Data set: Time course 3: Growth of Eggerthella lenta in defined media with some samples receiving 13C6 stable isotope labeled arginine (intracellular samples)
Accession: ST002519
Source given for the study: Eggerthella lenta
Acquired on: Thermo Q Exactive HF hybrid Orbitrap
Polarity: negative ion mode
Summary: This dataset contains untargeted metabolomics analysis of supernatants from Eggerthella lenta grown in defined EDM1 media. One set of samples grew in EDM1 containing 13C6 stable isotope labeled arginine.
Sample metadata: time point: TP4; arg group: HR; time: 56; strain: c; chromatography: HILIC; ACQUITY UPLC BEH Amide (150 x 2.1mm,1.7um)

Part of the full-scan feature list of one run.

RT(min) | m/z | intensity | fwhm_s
9.88 | 231.9997 | 2.5e4 | 5
9.88 | 115.9448 | 1.6e4 | 9
9.89 | 358.9758 | 1.2e5 | 4
9.89 | 456.9534 | 7.6e4 | 3
9.89 | 434.9710 | 5.9e4 | 4
9.89 | 554.9302 | 3.1e4 | 3
9.89 | 390.9134 | 2.2e4 | 4
9.89 | 490.8908 | 2.0e4 | 3
9.89 | 340.0040 | 1.7e4 | 3
9.89 | 174.9263 | 1.5e4 | 6
9.89 | 576.9122 | 1.4e4 | 3
9.89 | 117.0433 | 1.4e4 | 13
9.91 | 120.0124 | 1.8e5 | 4
9.91 | 111.0200 | 1.5e5 | 35
9.91 | 260.9987 | 1.3e5 | 4
9.91 | 338.9419 | 1.3e5 | 4
9.91 | 242.0268 | 9.3e4 | 4
9.91 | 129.0558 | 8.9e4 | 42
9.91 | 233.9301 | 8.1e4 | 32
9.91 | 151.9845 | 5.7e4 | 3
9.91 | 203.9429 | 4.8e4 | 3
9.91 | 362.8757 | 4.7e4 | 33
9.91 | 379.9447 | 3.6e4 | 3
9.91 | 74.0071 | 3.2e4 | 2
9.91 | 179.0562 | 2.7e4 | 7
9.91 | 340.9413 | 2.5e4 | 3
9.91 | 149.9369 | 2.2e4 | 20
9.91 | 392.9138 | 1.9e4 | 4
9.91 | 191.0198 | 1.8e4 | 7
9.92 | 118.0510 | 1.7e5 | 10
9.92 | 102.0197 | 1.2e5 | 23
9.92 | 98.9392 | 4.1e4 | 10
9.92 | 338.9797 | 3.4e4 | 4
9.92 | 171.9106 | 2.2e4 | 16
9.92 | 231.9447 | 1.8e4 | 10
9.92 | 189.9404 | 1.6e4 | 28
9.92 | 203.9369 | 1.5e4 | 26
9.92 | 212.1299 | 1.5e4 | 24
9.93 | 595.0364 | 5.4e4 | 7
9.93 | 358.9655 | 4.3e4 | 3
